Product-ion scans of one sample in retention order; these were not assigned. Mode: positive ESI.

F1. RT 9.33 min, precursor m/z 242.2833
m/e: 85.102 107.967 116.962 124.085 174.023 184.887 210.885 219.998 242.287
I(rel): 0.104 0.034 0.042 0.047 0.053 0.085 0.034 0.053 1.000

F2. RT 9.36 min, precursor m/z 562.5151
m/e: 90.977 121.104 158.958 163.147 226.956 252.271 262.254 264.233 264.271 265.273 279.235 282.281 285.237 526.498 544.509 544.665 545.503 559.378 559.441 559.528 560.442 560.523
I(rel): 0.122 0.134 0.114 0.129 0.144 0.219 0.134 0.129 1.000 0.383 0.236 0.256 0.122 0.152 0.460 0.134 0.172 0.299 0.244 0.192 0.142 0.254

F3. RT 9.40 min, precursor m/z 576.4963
m/e: 87.045 101.071 135.003 226.953 239.096 240.056 252.254 257.001 266.283 279.139 297.246 311.200 336.195 344.292 427.275 444.359 507.280 515.379 540.412 573.332 573.453 576.501
I(rel): 0.034 0.025 0.020 0.036 0.031 0.023 0.037 0.033 0.036 0.019 0.019 0.023 0.017 0.018 0.019 0.017 0.039 0.019 0.041 0.035 0.050 1.000

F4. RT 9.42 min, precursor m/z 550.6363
m/e: 90.978 123.104 125.098 132.996 161.057 192.046 216.911 252.263 264.272 265.261 268.293 276.050 282.275 298.349 299.355 316.860 518.520 536.509 548.369 548.490 548.625 550.631
I(rel): 0.020 0.017 0.020 0.030 0.022 0.017 0.019 0.062 0.158 0.018 0.026 0.021 0.046 0.096 0.038 0.028 0.022 0.080 0.020 0.022 0.025 1.000

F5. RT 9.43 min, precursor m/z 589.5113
m/e: 80.949 121.097 157.124 158.965 185.153 187.076 204.218 217.048 218.083 226.948 242.284 247.215 252.876 261.925 293.296 305.245 311.292 452.989 587.318 587.440 587.498 587.550
I(rel): 0.149 0.106 0.106 0.165 0.098 0.094 0.125 0.122 0.145 0.122 0.102 0.098 0.098 0.098 0.094 0.094 0.118 0.102 0.133 0.231 0.369 1.000

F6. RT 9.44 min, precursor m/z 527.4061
m/e: 89.054 183.067 190.903 226.951 228.963 245.145 246.147 250.256 264.272 265.270 327.226 328.231 333.220 489.038 506.490 507.489 524.334 524.605 524.842 525.480 525.843 527.406
I(rel): 0.082 0.068 0.482 0.229 0.071 0.250 0.084 0.171 0.166 0.068 0.382 0.153 0.089 0.076 0.147 0.082 0.218 0.166 0.116 0.082 0.074 1.000

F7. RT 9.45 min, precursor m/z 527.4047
m/e: 90.977 158.964 177.092 190.907 208.910 226.952 239.257 245.148 246.150 250.254 251.257 264.270 266.277 268.265 327.230 328.234 435.105 506.495 507.503 524.327 525.605 527.408
I(rel): 0.051 0.094 0.039 0.039 0.042 0.161 0.035 0.288 0.154 0.358 0.092 0.052 0.042 0.161 0.502 0.085 0.048 0.147 0.214 0.062 0.037 1.000

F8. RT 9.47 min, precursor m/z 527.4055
m/e: 90.975 104.111 115.079 145.872 190.902 245.150 246.157 250.255 251.259 268.260 268.939 273.186 305.289 327.227 328.237 329.239 345.010 506.494 507.497 524.335 525.349 527.405
I(rel): 0.020 0.017 0.019 0.018 0.021 0.240 0.043 0.090 0.043 0.023 0.018 0.023 0.016 0.479 0.080 0.021 0.018 0.109 0.021 0.031 0.026 1.000

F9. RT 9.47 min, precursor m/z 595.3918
m/e: 81.072 124.115 153.122 245.151 246.150 252.275 263.164 266.251 282.278 293.286 311.302 327.228 328.221 527.344 527.401 528.347 528.408 529.434 592.520 593.258 593.519 595.396
I(rel): 0.029 0.031 0.034 0.484 0.045 0.028 0.032 0.035 0.031 0.040 0.051 0.469 0.095 0.074 1.000 0.034 0.450 0.045 0.048 0.032 0.065 0.190

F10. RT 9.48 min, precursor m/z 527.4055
m/e: 121.096 236.237 245.150 246.150 250.255 251.263 264.270 268.266 273.193 299.198 300.215 327.167 327.227 328.231 329.229 467.316 506.486 507.498 508.510 524.338 524.403 527.406
I(rel): 0.014 0.019 0.362 0.053 0.040 0.019 0.013 0.013 0.013 0.040 0.015 0.015 0.418 0.088 0.015 0.016 0.037 0.019 0.012 0.014 0.012 1.000

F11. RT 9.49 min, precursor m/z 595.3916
m/e: 112.029 146.912 157.127 184.889 189.160 217.266 245.151 246.161 311.290 311.324 312.300 327.228 328.230 411.313 527.403 528.406 531.252 536.321 592.475 592.527 593.433 595.388
I(rel): 0.038 0.043 0.037 0.050 0.059 0.063 0.251 0.134 0.099 0.048 0.067 0.682 0.067 0.038 1.000 0.384 0.068 0.041 0.052 0.059 0.037 0.225

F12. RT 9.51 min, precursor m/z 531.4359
m/e: 90.979 135.115 146.919 163.904 203.104 226.942 230.870 294.248 314.277 328.003 328.232 343.827 378.296 420.700 446.984 469.228 513.520 527.398 528.269 528.409 529.176 529.547
I(rel): 0.265 0.167 0.439 0.189 0.167 0.205 0.159 0.508 0.159 0.167 0.159 0.182 0.174 0.182 0.197 0.205 0.197 0.189 0.273 1.000 0.220 0.235

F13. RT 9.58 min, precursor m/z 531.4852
m/e: 90.977 149.085 158.971 167.148 185.145 195.177 207.213 223.150 226.953 258.276 263.243 306.271 307.201 333.346 397.208 465.001 513.446 523.382 528.341 529.120 529.256 531.485
I(rel): 0.026 0.025 0.023 0.041 0.024 0.037 0.033 0.027 0.091 0.043 0.067 0.025 0.028 0.030 0.041 0.026 0.029 0.026 0.030 0.024 0.037 1.000

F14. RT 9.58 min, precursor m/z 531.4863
m/e: 90.975 142.933 158.966 165.134 171.139 209.077 223.136 226.957 272.326 294.244 295.016 305.139 364.345 441.348 459.123 513.508 529.365 529.424 529.493 529.543 529.860 531.486
I(rel): 0.037 0.022 0.016 0.033 0.019 0.016 0.016 0.043 0.015 0.015 0.016 0.015 0.016 0.020 0.025 0.024 0.027 0.039 0.033 0.044 0.022 1.000

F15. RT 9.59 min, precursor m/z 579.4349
m/e: 90.955 124.083 158.966 233.029 234.958 249.029 297.177 299.197 300.153 312.325 325.215 325.313 327.131 327.229 338.311 440.040 513.278 563.535 576.470 577.440 577.520 579.434
I(rel): 0.074 0.103 0.093 0.099 0.087 0.087 0.147 0.202 0.080 0.144 0.292 0.138 0.151 0.173 0.112 0.112 0.093 0.090 0.202 0.125 0.263 1.000

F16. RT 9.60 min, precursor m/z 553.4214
m/e: 80.950 101.071 150.813 216.928 226.952 273.179 284.818 298.349 299.256 299.351 325.212 327.222 327.239 474.737 537.502 550.374 550.532 550.629 551.363 551.476 551.637 553.423
I(rel): 0.022 0.021 0.024 0.033 0.042 0.061 0.030 0.210 0.024 0.082 0.121 0.022 0.027 0.023 0.024 0.023 0.036 1.000 0.033 0.022 0.611 0.203

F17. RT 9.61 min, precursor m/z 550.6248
m/e: 80.950 216.917 226.884 226.950 273.184 282.242 288.116 298.233 298.347 299.359 323.153 325.211 350.063 413.357 440.013 440.267 468.941 470.981 479.317 548.336 548.505 550.630
I(rel): 0.018 0.029 0.023 0.021 0.061 0.014 0.015 0.016 0.172 0.040 0.019 0.161 0.016 0.015 0.016 0.022 0.017 0.016 0.015 0.018 0.028 1.000

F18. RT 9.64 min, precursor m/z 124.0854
m/e: 83.062 84.039 84.055 101.947 107.057 124.087
I(rel): 0.025 0.012 0.007 0.010 0.021 1.000

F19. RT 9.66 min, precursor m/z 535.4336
m/e: 90.976 153.127 169.125 178.165 211.169 226.953 243.218 264.266 277.010 282.284 283.276 492.961 520.511 530.523 532.382 532.452 532.569 533.239 533.365 533.451 533.548 535.432
I(rel): 0.085 0.090 0.100 0.077 0.082 0.167 0.080 0.149 0.069 0.219 0.082 0.075 0.141 0.077 0.136 0.234 0.080 0.082 0.182 0.075 0.134 1.000

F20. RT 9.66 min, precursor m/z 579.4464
m/e: 76.033 87.045 97.097 114.056 123.117 247.250 265.259 266.249 299.190 300.197 301.216 325.203 325.233 325.312 326.219 357.182 400.736 436.969 576.468 577.428 577.475 579.446
I(rel): 0.200 0.178 0.348 0.207 0.452 0.319 0.267 0.178 0.400 0.267 0.267 0.444 0.244 0.378 0.319 0.185 0.185 0.259 0.215 0.200 0.244 1.000

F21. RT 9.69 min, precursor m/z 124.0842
m/e: 83.059 95.909 109.011 124.087
I(rel): 0.029 0.005 0.008 1.000

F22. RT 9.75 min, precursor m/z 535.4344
m/e: 236.238 252.271 256.267 264.270 265.273 282.279 283.286 502.496 520.508 521.515 535.437
I(rel): 0.036 0.108 0.024 1.000 0.104 0.157 0.020 0.033 0.473 0.107 0.035

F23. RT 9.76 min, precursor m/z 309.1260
m/e: 90.977 107.966 118.891 140.908 142.124 164.076 188.114 193.082 231.045 237.111 262.953 270.298 307.151 307.193
I(rel): 0.800 0.400 1.000 0.675 0.500 0.525 0.500 0.400 0.500 0.825 0.450 0.900 0.400 0.600

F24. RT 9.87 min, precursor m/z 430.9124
m/e: 87.044 90.978 139.055 158.965 173.068 179.052 226.905 226.952 227.955 228.965 260.892 263.113 294.939 311.255 317.886 362.932 401.351 428.197 428.350 429.216 429.298 429.376
I(rel): 0.054 0.211 0.066 0.175 0.048 0.048 0.048 1.000 0.044 0.052 0.062 0.058 0.050 0.062 0.052 0.109 0.046 0.070 0.050 0.083 0.121 0.105

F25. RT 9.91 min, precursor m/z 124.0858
m/e: 82.028 83.048 84.045 84.056 124.087
I(rel): 0.007 0.008 0.008 0.012 1.000

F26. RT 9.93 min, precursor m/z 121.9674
m/e: 121.967 122.097
I(rel): 1.000 0.295

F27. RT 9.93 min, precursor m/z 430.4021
m/e: 90.975 158.965 163.114 165.092 205.196 219.147 226.952 227.955 228.953 263.093 264.988 289.171 294.935 345.248 362.924 365.125 371.010 371.213 387.253 388.997 396.726 413.168
I(rel): 0.534 0.094 0.085 0.082 0.082 0.058 1.000 0.085 0.082 0.098 0.094 0.088 0.055 0.070 0.049 0.049 0.058 0.091 0.073 0.049 0.107 0.070

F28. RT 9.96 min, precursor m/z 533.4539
m/e: 90.973 123.115 132.989 158.965 162.995 184.132 192.920 211.098 226.900 226.952 259.122 270.965 298.973 333.325 394.952 416.928 418.210 499.951 531.286 531.391 531.511 531.552
I(rel): 0.077 0.057 0.064 0.252 0.079 0.059 0.079 0.064 0.057 1.000 0.069 0.079 0.067 0.084 0.097 0.059 0.064 0.067 0.072 0.238 0.119 0.119

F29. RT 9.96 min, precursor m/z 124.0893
m/e: 75.888 83.059 84.043 124.087
I(rel): 0.016 0.069 0.006 1.000

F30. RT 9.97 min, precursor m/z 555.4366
m/e: 148.984 170.034 216.921 226.951 266.292 273.182 274.183 287.160 299.347 300.345 327.187 327.228 328.233 329.236 534.521 552.595 552.638 553.262 553.344 553.641 553.836 555.437
I(rel): 0.011 0.015 0.010 0.018 0.009 0.208 0.030 0.011 0.017 0.009 0.015 0.282 0.080 0.009 0.020 0.015 0.088 0.016 0.034 0.012 0.021 1.000

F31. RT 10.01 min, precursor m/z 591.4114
m/e: 80.947 152.151 188.912 277.164 310.315 313.276 327.226 328.225 477.937 533.450 554.506 555.352 555.433 556.436 557.437 571.582 588.413 588.502 588.903 589.393 589.436 589.486
I(rel): 0.115 0.090 0.109 0.090 0.109 0.131 0.442 0.179 0.096 0.276 0.096 0.141 1.000 0.593 0.138 0.109 0.122 0.202 0.215 0.138 0.183 0.115

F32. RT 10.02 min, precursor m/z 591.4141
m/e: 80.947 82.064 125.096 189.007 223.238 249.110 274.189 327.229 327.343 357.155 457.328 489.142 509.427 536.468 555.438 556.437 588.519 588.859 589.212 589.481 589.546 589.587
I(rel): 0.093 0.087 0.093 0.083 0.070 0.115 0.074 0.353 0.067 0.067 0.080 0.070 0.125 0.144 1.000 0.356 0.269 0.074 0.106 0.115 0.119 0.083

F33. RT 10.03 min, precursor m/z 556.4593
m/e: 107.070 181.085 197.773 218.023 262.327 273.179 274.183 277.217 283.267 299.197 300.201 301.208 305.239 327.227 328.237 329.237 530.855 540.481 553.269 553.635 554.412 554.514
I(rel): 0.053 0.034 0.041 0.039 0.050 0.521 0.109 0.033 0.043 0.136 0.121 0.093 0.054 1.000 0.100 0.092 0.032 0.038 0.038 0.045 0.070 0.041

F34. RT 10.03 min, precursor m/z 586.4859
m/e: 165.123 165.161 211.032 216.925 231.006 253.979 265.265 301.204 304.238 309.957 317.110 327.230 349.204 399.250 418.988 566.997 582.461 583.349 583.382 583.443 584.477 586.489
I(rel): 0.075 0.084 0.054 0.094 0.047 0.054 0.058 0.069 0.142 0.056 0.054 0.058 0.049 0.071 0.051 0.073 0.064 0.058 0.109 0.215 0.133 1.000

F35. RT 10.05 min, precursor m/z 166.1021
m/e: 108.044 123.069 124.087 125.080 148.094 149.020 149.085 155.978 166.099
I(rel): 0.057 0.065 0.630 0.133 0.136 0.062 0.052 0.049 1.000

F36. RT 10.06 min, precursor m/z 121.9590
m/e: 121.966 122.072 122.097
I(rel): 1.000 0.054 0.263

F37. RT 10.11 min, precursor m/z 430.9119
m/e: 80.945 90.977 138.064 148.006 158.943 158.964 165.087 191.106 226.955 229.005 235.903 294.939 295.121 311.298 318.086 325.213 382.087 384.980 428.307 429.290 429.366 429.394
I(rel): 0.064 0.497 0.099 0.089 0.080 0.452 0.089 0.083 1.000 0.061 0.061 0.143 0.092 0.140 0.096 0.061 0.089 0.076 0.175 0.233 0.089 0.083

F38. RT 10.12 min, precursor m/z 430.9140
m/e: 90.978 91.980 92.981 135.083 149.101 158.939 158.962 226.895 226.950 227.949 228.959 294.106 320.868 341.182 361.001 362.919 368.978 386.241 413.413 428.310 429.239 429.283
I(rel): 0.284 0.063 0.066 0.101 0.091 0.132 0.325 0.060 1.000 0.101 0.170 0.076 0.088 0.076 0.088 0.066 0.076 0.073 0.098 0.170 0.063 0.227

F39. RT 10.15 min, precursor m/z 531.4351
m/e: 90.979 109.086 123.086 181.084 222.851 226.951 233.212 248.239 253.008 317.306 319.307 331.247 348.338 365.136 404.860 460.946 514.467 528.556 529.315 529.453 529.540 531.437
I(rel): 0.077 0.051 0.072 0.072 0.048 0.186 0.068 0.123 0.048 0.056 0.053 0.051 0.068 0.065 0.058 0.056 0.060 0.056 0.126 0.085 0.104 1.000

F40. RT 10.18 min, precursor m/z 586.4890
m/e: 90.977 95.084 99.078 145.098 161.126 275.158 301.224 303.229 306.249 306.281 307.260 308.307 324.287 372.445 410.970 518.981 583.368 583.403 583.460 584.499 584.552 586.489
I(rel): 0.029 0.037 0.030 0.027 0.029 0.035 0.031 0.110 0.050 0.036 0.097 0.028 0.045 0.028 0.030 0.053 0.052 0.057 0.052 0.048 0.043 1.000

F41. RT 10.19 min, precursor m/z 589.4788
m/e: 90.977 111.120 180.970 184.888 216.915 276.927 303.246 305.239 306.286 308.259 346.971 450.987 451.337 458.379 521.032 525.056 586.368 586.488 587.301 587.493 587.550 589.484
I(rel): 0.070 0.078 0.075 0.073 0.086 0.075 0.089 0.075 0.091 0.145 0.067 0.094 0.094 0.067 0.067 0.070 0.070 1.000 0.075 0.487 0.693 0.505

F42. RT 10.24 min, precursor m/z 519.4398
m/e: 81.030 82.944 87.044 121.063 148.933 215.171 216.930 226.946 248.735 266.282 270.292 270.321 315.004 321.219 328.140 330.859 387.293 499.093 517.337 517.385 517.544 519.438
I(rel): 0.092 0.040 0.054 0.037 0.054 0.053 0.037 0.108 0.056 0.041 0.037 0.053 0.038 0.049 0.048 0.037 0.043 0.040 0.083 0.057 0.056 1.000

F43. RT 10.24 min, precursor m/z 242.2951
m/e: 85.100 90.974 162.105 179.976
I(rel): 1.000 0.187 0.160 0.113

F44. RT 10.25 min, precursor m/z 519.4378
m/e: 90.977 115.964 159.971 222.977 224.140 271.320 319.054 336.272 369.969 434.983 439.315 450.993 459.365 470.964 499.302 516.380 516.481 517.282 517.333 517.388 517.534 519.439
I(rel): 0.067 0.051 0.047 0.044 0.044 0.058 0.071 0.049 0.058 0.040 0.051 0.040 0.038 0.047 0.044 0.056 0.060 0.100 0.167 0.080 0.089 1.000

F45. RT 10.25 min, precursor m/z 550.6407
m/e: 158.992 169.036 175.146 208.090 283.161 293.183 296.328 298.302 298.349 299.346 319.132 319.928 342.912 347.098 400.934 481.148 509.249 520.469 530.570 547.490 548.471 548.680
I(rel): 0.098 0.152 0.098 0.098 0.179 0.103 0.098 0.112 1.000 0.098 0.107 0.134 0.107 0.188 0.107 0.112 0.107 0.129 0.134 0.134 0.103 0.112

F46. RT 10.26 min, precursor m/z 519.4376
m/e: 147.995 176.992 216.921 226.948 297.325 305.196 315.015 327.179 333.281 450.086 459.218 474.472 477.232 484.398 488.490 491.534 501.527 502.511 516.345 517.351 517.527 519.436
I(rel): 0.051 0.041 0.096 0.043 0.057 0.057 0.047 0.047 0.037 0.053 0.041 0.041 0.037 0.049 0.062 0.049 0.041 0.057 0.090 0.166 0.099 1.000

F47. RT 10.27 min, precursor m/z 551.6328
m/e: 90.977 122.097 236.152 237.113 265.246 296.265 298.348 304.355 353.123 418.972 481.204 483.255 509.033 515.342 516.527 523.249 536.542 548.552 549.303 549.487 550.125 551.634
I(rel): 0.024 0.030 0.024 0.027 0.025 0.022 0.187 0.032 0.024 0.023 0.024 0.022 0.022 0.029 0.023 0.042 0.042 0.062 0.024 0.026 0.033 1.000

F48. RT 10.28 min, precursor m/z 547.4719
m/e: 158.967 216.799 226.949 246.147 274.059 297.345 298.346 299.354 348.367 382.948 401.241 412.988 422.994 450.252 488.990 491.244 513.778 543.571 544.560 545.443 545.567 547.468
I(rel): 0.106 0.167 0.116 0.162 0.136 0.121 0.879 0.106 0.212 0.106 0.111 0.141 0.177 0.121 0.146 0.121 0.167 0.157 0.111 0.131 0.247 1.000

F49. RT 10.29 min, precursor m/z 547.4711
m/e: 107.960 123.091 154.146 226.957 298.320 298.348 299.359 343.228 349.343 361.272 376.979 412.026 459.477 493.183 506.407 507.003 526.446 533.487 545.355 545.445 545.559 547.469
I(rel): 0.083 0.091 0.178 0.116 0.174 0.278 0.158 0.095 0.095 0.091 0.083 0.095 0.100 0.125 0.108 0.120 0.083 0.087 0.095 0.332 0.249 1.000

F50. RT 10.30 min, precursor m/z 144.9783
m/e: 121.966 122.970 131.961
I(rel): 1.000 0.033 0.104

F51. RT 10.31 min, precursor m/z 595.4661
m/e: 90.979 158.966 161.095 226.949 227.948 264.883 283.279 299.193 303.975 310.312 313.210 322.966 327.230 362.933 369.004 382.150 407.383 468.958 527.237 551.019 593.505 595.466
I(rel): 0.039 0.154 0.049 0.154 0.044 0.042 0.051 0.042 0.044 0.041 0.322 0.044 0.300 0.042 0.056 0.042 0.039 0.039 0.039 0.039 0.041 1.000

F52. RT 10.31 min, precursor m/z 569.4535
m/e: 149.134 243.940 264.264 281.233 282.282 284.301 287.198 294.938 301.206 302.209 312.328 313.214 327.228 336.955 362.929 363.940 367.085 430.925 528.992 565.494 567.274 569.457
I(rel): 0.081 0.081 0.075 0.075 0.150 0.095 0.239 0.133 0.112 0.081 0.115 0.118 0.262 0.107 0.104 0.078 0.072 0.193 0.078 0.084 0.078 1.000

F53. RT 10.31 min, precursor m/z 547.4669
m/e: 96.062 106.965 135.116 208.136 226.881 226.955 243.942 276.949 298.345 299.361 308.965 313.001 329.293 455.344 479.188 544.570 545.360 545.409 545.459 545.535 545.581 547.470
I(rel): 0.125 0.119 0.233 0.114 0.170 0.114 0.119 0.125 0.625 0.205 0.210 0.136 0.131 0.153 0.148 0.159 0.398 0.426 0.170 0.284 0.199 1.000

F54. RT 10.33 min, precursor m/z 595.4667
m/e: 87.974 90.971 115.078 158.965 226.952 310.301 311.286 313.216 314.209 314.235 327.228 328.234 357.023 362.929 386.963 395.185 414.162 461.880 525.242 572.003 593.310 595.467
I(rel): 0.070 0.165 0.101 0.157 0.134 0.078 0.109 0.373 0.143 0.118 0.459 0.174 0.095 0.221 0.070 0.067 0.073 0.076 0.070 0.090 0.078 1.000

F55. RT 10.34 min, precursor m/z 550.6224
m/e: 153.127 184.892 239.963 264.295 265.246 269.245 295.154 296.325 298.347 299.136 299.351 332.952 357.208 384.957 422.973 481.227 489.373 530.021 547.472 548.525 548.664 550.629
I(rel): 0.009 0.009 0.016 0.012 0.009 0.010 0.010 0.028 0.118 0.013 0.022 0.010 0.010 0.011 0.010 0.013 0.009 0.011 0.018 0.024 0.015 1.000

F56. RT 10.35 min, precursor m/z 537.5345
m/e: 111.121 132.989 166.053 195.098 239.079 264.269 282.285 283.289 293.962 299.313 300.302 303.322 311.271 329.254 332.994 371.868 392.266 411.169 476.994 534.503 535.336 537.529
I(rel): 0.079 0.055 0.062 0.051 0.049 0.108 1.000 0.132 0.064 0.093 0.051 0.051 0.066 0.055 0.062 0.059 0.055 0.053 0.079 0.057 0.062 0.890

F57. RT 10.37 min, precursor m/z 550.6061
m/e: 90.973 169.058 234.865 252.259 258.998 264.264 298.316 298.349 299.352 333.315 380.157 480.032 482.969 515.510 522.635 530.375 533.502 534.569 547.349 548.130 548.531 548.608
I(rel): 0.103 0.122 0.133 0.087 0.087 0.095 0.087 1.000 0.239 0.087 0.099 0.114 0.103 0.122 0.099 0.103 0.091 0.247 0.099 0.103 0.213 0.095

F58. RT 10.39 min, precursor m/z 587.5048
m/e: 132.027 163.070 191.181 274.999 279.195 288.003 302.254 311.103 352.898 384.024 423.370 430.880 493.846 505.978 541.454 569.029 584.354 585.288 585.478 585.678 585.762 587.507
I(rel): 0.075 0.055 0.075 0.053 0.069 0.049 0.044 0.044 0.049 0.047 0.053 0.080 0.044 0.055 0.058 0.049 0.047 0.058 0.086 0.044 0.069 1.000

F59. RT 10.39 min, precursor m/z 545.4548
m/e: 107.963 158.126 161.013 216.913 282.892 283.124 293.076 294.943 298.353 298.986 315.287 321.238 340.959 341.203 457.291 478.983 487.356 498.173 527.030 528.471 543.563 545.456
I(rel): 0.053 0.072 0.064 0.067 0.056 0.072 0.064 0.100 0.114 0.081 0.117 0.072 0.061 0.050 0.106 0.056 0.056 0.061 0.056 0.061 0.086 1.000

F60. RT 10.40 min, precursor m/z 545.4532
m/e: 136.008 147.018 148.983 158.965 222.915 226.956 254.930 264.268 271.985 283.184 295.901 298.349 309.132 311.944 364.957 365.069 411.041 458.327 460.060 524.654 543.563 545.453
I(rel): 0.082 0.088 0.082 0.095 0.082 0.239 0.085 0.078 0.091 0.088 0.118 0.190 0.088 0.098 0.078 0.075 0.082 0.095 0.111 0.095 0.203 1.000

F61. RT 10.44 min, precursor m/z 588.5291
m/e: 115.965 199.172 216.921 217.049 220.964 245.115 251.010 282.283 305.245 306.250 316.986 349.278 353.276 416.358 422.960 514.119 522.946 545.007 585.877 586.414 587.016 588.527
I(rel): 0.009 0.008 0.020 0.008 0.008 0.015 0.008 0.015 0.021 0.009 0.009 0.009 0.010 0.011 0.008 0.015 0.012 0.009 0.008 0.010 0.008 1.000

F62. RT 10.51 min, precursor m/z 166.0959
m/e: 83.059 108.078 123.087 124.087 125.073 148.067 166.098
I(rel): 0.066 0.050 0.068 1.000 0.082 0.129 0.761

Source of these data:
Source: Homo sapiens
Instrument: impact
Method: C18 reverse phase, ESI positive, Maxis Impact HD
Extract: ethanol-water (9:1)
Time: day 18
Material: feces
Clinical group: healthy
Dataset: Malawi Legume Study
Accession: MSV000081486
